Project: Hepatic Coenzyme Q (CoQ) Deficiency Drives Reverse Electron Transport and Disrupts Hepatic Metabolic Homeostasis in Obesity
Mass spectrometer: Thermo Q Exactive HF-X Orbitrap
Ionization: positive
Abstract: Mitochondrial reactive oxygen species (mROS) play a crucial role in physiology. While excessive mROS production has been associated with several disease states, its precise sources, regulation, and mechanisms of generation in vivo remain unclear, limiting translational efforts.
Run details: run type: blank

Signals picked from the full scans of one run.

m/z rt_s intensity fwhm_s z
195.088 950 5.5e4 168 -
100.113 953 4.4e5 8 -
121.967 954 3.1e5 12 -
282.048 954 4.9e4 131 -
88.076 956 8.2e5 9 -
281.049 957 4.8e5 147 -
128.954 960 3.1e5 14 -
263.038 960 2.5e5 146 -
174.973 961 9.0e4 136 -
240.005 961 5.9e4 139 -
100.113 963 4.4e5 7 1
114.092 967 4.5e6 24 -
140.002 967 4.2e6 19 -
123.056 967 2.2e5 60 -
280.163 967 9.8e4 272 -
88.076 968 8.7e5 12 -
74.097 968 3.2e5 9 -
128.954 969 3.2e5 17 -
122.082 975 8.4e5 20 -
121.967 975 3.1e5 13 -
74.097 975 3.1e5 5 -
161.024 975 6.9e4 143 -
131.086 976 5.3e4 179 -
220.991 977 7.9e4 139 -
144.982 979 2.8e6 5 -
240.998 979 1.2e5 144 -
74.097 980 2.8e5 5 -
359.026 982 7.2e4 146 1
88.076 984 8.5e5 23 -
229.051 984 1.6e5 151 -
239.002 987 1.9e6 146 -
240.001 987 1.8e5 146 -
124.087 988 7.3e4 225 -
386.124 988 5.4e4 177 -
114.092 989 4.6e6 44 -
74.097 995 3.2e5 15 -
123.056 999 2.3e5 32 -
97.992 1002 3.3e5 56 -
140.002 1003 4.6e6 67 -
144.982 1003 3.5e6 25 -
158.013 1003 1.2e6 113 -
100.113 1003 4.7e5 65 -
121.967 1004 3.5e5 29 -
121.967 1008 3.5e5 7 -
122.082 1010 8.7e5 47 -
74.097 1010 2.8e5 19 -
254.976 1014 7.2e4 151 -
74.061 1014 5.6e4 301 -
149.024 1018 8.6e5 67 1
231.066 1018 1.1e5 153 -
144.982 1019 3.5e6 19 -
146.981 1020 1.6e6 69 -
121.967 1020 3.4e5 12 -
115.095 1020 3.1e5 14 -
274.932 1023 8.4e4 123 -
137.108 1025 2.5e5 57 -
128.954 1026 3.6e5 60 -
97.992 1028 3.5e5 18 -
74.097 1028 3.0e5 32 -
100.113 1032 4.8e5 7 -
121.967 1033 3.8e5 17 -
137.108 1034 2.6e5 17 -
128.107 1036 4.9e4 702 -
122.082 1037 8.8e5 30 -
115.095 1040 2.9e5 4 -
144.982 1041 3.6e6 18 -
100.113 1041 4.5e5 11 -
88.076 1043 8.4e5 30 -
115.095 1043 3.2e5 22 -
128.954 1044 3.6e5 7 -
128.954 1049 3.5e5 15 -
224.095 1049 4.5e4 358 -
140.002 1051 4.5e6 15 -
263.056 1051 8.4e4 168 -
100.113 1052 4.3e5 8 -
123.056 1052 2.2e5 48 -
137.108 1054 2.6e5 11 -
237.164 1054 5.8e4 166 -
133.086 1058 4.2e5 16 -
114.092 1059 4.5e6 9 1
144.982 1059 4.1e6 43 -
146.981 1059 1.9e6 43 -
121.967 1059 4.1e5 22 1
100.113 1060 4.6e5 41 -
205.086 1060 3.5e5 158 -
124.087 1062 6.7e4 7 -
171.138 1062 6.0e4 152 -
149.024 1063 9.2e5 49 -
115.095 1063 2.9e5 7 -
91.055 1063 1.0e5 29 -
163.076 1063 6.1e4 171 -
247.227 1063 4.8e4 136 -
261.077 1063 4.7e4 186 -
74.097 1064 3.1e5 31 -
381.298 1064 2.2e5 12 1
313.144 1064 1.9e5 68 -
352.909 1064 4.7e4 124 -
206.090 1064 4.6e4 165 -
301.141 1066 1.6e5 166 1
107.071 1066 9.2e4 700 -
114.092 1067 4.3e6 8 1
151.097 1067 1.3e6 127 -
88.076 1067 8.3e5 11 -
199.181 1067 4.4e5 1046 -
133.086 1067 4.2e5 27 -
121.967 1067 3.8e5 12 -
137.108 1067 3.0e5 10 -
151.123 1067 2.0e5 186 -
413.267 1067 2.0e5 15 1
316.979 1067 1.8e5 140 -
393.298 1067 1.6e5 12 1
335.126 1067 7.1e4 95 1
388.342 1067 4.4e4 11 -
171.149 1069 1.3e6 53 -
371.316 1069 3.0e5 12 1
391.285 1069 2.7e5 13 1
338.342 1069 4.6e4 11 -
124.087 1070 7.2e4 40 -
192.102 1070 5.7e4 842 -
136.074 1071 9.6e4 147 -
419.316 1071 5.4e4 11 1
441.298 1071 4.6e4 12 1
128.954 1073 3.0e5 12 -
137.108 1074 3.1e5 58 -
358.368 1077 1.9e5 13 1
289.072 1077 4.8e4 190 -
97.992 1086 2.3e5 8 -
123.965 1086 1.9e5 11 -
177.139 1089 1.6e5 157 -
120.081 1089 1.5e5 54 -
202.180 1089 6.7e4 291 -
144.982 1090 4.0e6 7 -
121.967 1090 4.4e5 20 -
186.009 1092 6.8e5 31 -
173.079 1092 5.6e5 22 -
256.300 1093 1.8e5 23 1
146.980 1094 2.0e6 10 -
128.954 1094 3.3e5 22 -
114.092 1096 2.8e6 29 1
122.082 1096 4.6e5 8 -
205.170 1096 4.6e4 63 -
191.154 1097 8.5e4 143 1
165.139 1097 7.5e4 84 -
186.009 1098 7.7e5 7 -
74.097 1103 2.3e5 15 -
122.082 1104 3.7e5 10 -
149.024 1107 4.6e5 23 -
145.986 1108 2.1e5 17 -
212.897 1108 9.9e4 37 -
122.082 1112 3.0e5 13 -
124.087 1112 6.0e4 11 -
100.113 1114 2.9e5 7 -
162.993 1115 5.5e4 98 -
121.967 1118 5.4e5 64 1
212.149 1118 1.1e5 13 -
131.962 1118 1.1e5 14 -
120.081 1118 1.1e5 8 -
647.559 1118 5.7e4 28 1
144.982 1119 5.5e6 29 -
146.981 1119 2.6e6 26 -
130.159 1119 1.5e5 31 -
186.009 1124 1.0e6 63 1
100.113 1124 2.9e5 92 -
240.056 1124 1.1e5 100 -
227.035 1124 8.3e4 64 -
343.004 1124 6.2e4 63 1
128.954 1125 3.7e5 33 -
145.986 1125 2.6e5 13 -
122.082 1125 2.4e5 63 -
115.095 1125 1.8e5 12 -
179.035 1125 1.2e5 17 -
242.054 1125 5.2e4 82 -
256.070 1127 1.2e5 101 -
144.982 1129 5.9e6 39 -
74.097 1129 2.2e5 32 -
151.123 1129 1.6e5 22 -
131.962 1129 1.3e5 10 -
164.007 1129 7.1e4 57 -
194.886 1129 5.8e4 70 -
146.980 1130 2.7e6 39 -
254.071 1132 2.7e5 104 1
236.917 1132 6.8e4 68 -
210.899 1133 1.4e5 56 -
142.123 1135 4.8e4 206 -
145.979 1136 5.2e4 74 -
145.986 1138 2.5e5 35 -
131.962 1138 1.3e5 8 -
233.915 1139 1.3e6 77 -
235.913 1139 1.1e6 77 -
237.911 1139 2.5e5 75 -
97.992 1139 1.9e5 14 -
324.846 1139 1.7e5 60 1
322.848 1139 1.3e5 63 -
212.897 1139 1.2e5 32 -
220.895 1139 4.5e4 51 1
276.940 1140 3.2e5 61 1
345.002 1140 5.4e4 63 -
177.112 1142 3.3e5 109 -
114.092 1143 2.5e6 79 -
149.024 1143 4.3e5 170 -
179.035 1143 1.9e5 35 1
168.123 1143 1.7e5 95 -
131.962 1143 1.3e5 20 -
234.918 1143 9.8e4 104 -
175.123 1143 6.3e4 142 -
173.079 1144 1.7e6 154 -
74.097 1144 2.1e5 67 -
210.899 1144 1.3e5 21 -
278.938 1144 6.9e4 61 -
192.888 1144 6.5e4 72 -
274.941 1146 3.5e5 63 -
129.053 1147 4.6e4 153 -
705.583 1148 6.6e4 106 -
133.086 1150 6.6e5 192 -
265.116 1151 5.7e4 178 -
124.087 1154 8.1e4 57 -
174.082 1155 1.1e5 139 -
128.954 1164 4.7e5 164 -
152.949 1168 7.1e4 166 -
130.159 1172 3.9e5 44 1
164.007 1172 9.7e4 73 -
139.018 1187 1.0e5 72 -
162.929 1188 9.5e4 50 -
700.628 1190 6.8e4 135 -
104.993 1191 1.0e5 29 -
202.922 1197 1.1e5 33 -
141.005 1199 8.7e4 30 -
200.023 1200 4.9e4 26 -
90.527 1201 6.8e4 57 -
168.946 1201 4.6e4 196 -
90.527 1206 5.6e4 9 -
88.076 1207 3.4e5 7 -
104.993 1209 1.4e5 19 -
74.097 1210 1.8e5 6 -
168.123 1213 1.4e5 13 -
141.005 1213 1.2e5 15 -
162.929 1215 1.3e5 23 -
138.968 1216 8.9e4 35 -
178.123 1217 1.2e6 22 1
90.527 1217 7.4e4 15 -
196.181 1219 6.6e4 31 -
139.123 1219 6.1e4 71 -
115.095 1220 1.6e5 84 -
204.940 1220 9.6e4 46 -
198.971 1222 4.8e4 129 -
177.112 1223 2.6e5 75 -
147.092 1225 1.2e5 76 -
162.929 1241 1.3e5 26 -
97.992 1243 3.2e5 152 -
100.113 1243 1.9e5 67 -
158.154 1258 6.8e4 240 -
220.971 1270 1.1e5 53 -
102.128 1284 2.3e5 17 1
129.103 1287 3.5e5 15 1
121.967 1289 1.7e5 78 -
170.129 1290 5.8e4 17 -
144.982 1291 1.8e6 78 -
141.005 1291 3.4e5 42 -
74.097 1291 2.7e5 81 -
140.002 1295 8.4e6 44 -
165.051 1295 1.4e5 42 -
177.112 1297 1.8e5 5 -
200.997 1297 1.3e5 64 -
341.229 1302 1.6e5 18 -
115.095 1302 1.4e5 6 -
120.982 1302 7.2e4 19 -
179.036 1304 2.9e6 19 1
297.202 1304 5.6e5 25 1
267.968 1304 4.6e5 16 1
253.176 1304 2.6e5 43 1
164.007 1304 2.1e5 39 1
271.965 1304 9.1e4 16 -
203.035 1304 6.4e4 23 -
157.029 1304 6.3e4 25 -
305.943 1304 6.0e4 16 -
177.112 1305 1.9e5 8 -
177.007 1305 1.1e5 34 -
199.999 1305 9.5e4 35 -
303.945 1305 5.9e4 19 -
138.993 1305 5.9e4 26 -
133.086 1308 4.3e5 16 -
88.076 1308 2.5e5 15 -
141.005 1309 4.3e5 20 -
138.968 1309 2.1e5 89 -
188.007 1309 1.3e5 7 -
121.967 1310 2.9e5 9 -
128.954 1310 2.4e5 11 -
185.022 1310 1.2e5 45 -
177.007 1310 1.2e5 5 -
115.095 1312 1.3e5 12 -
88.076 1313 2.6e5 7 -
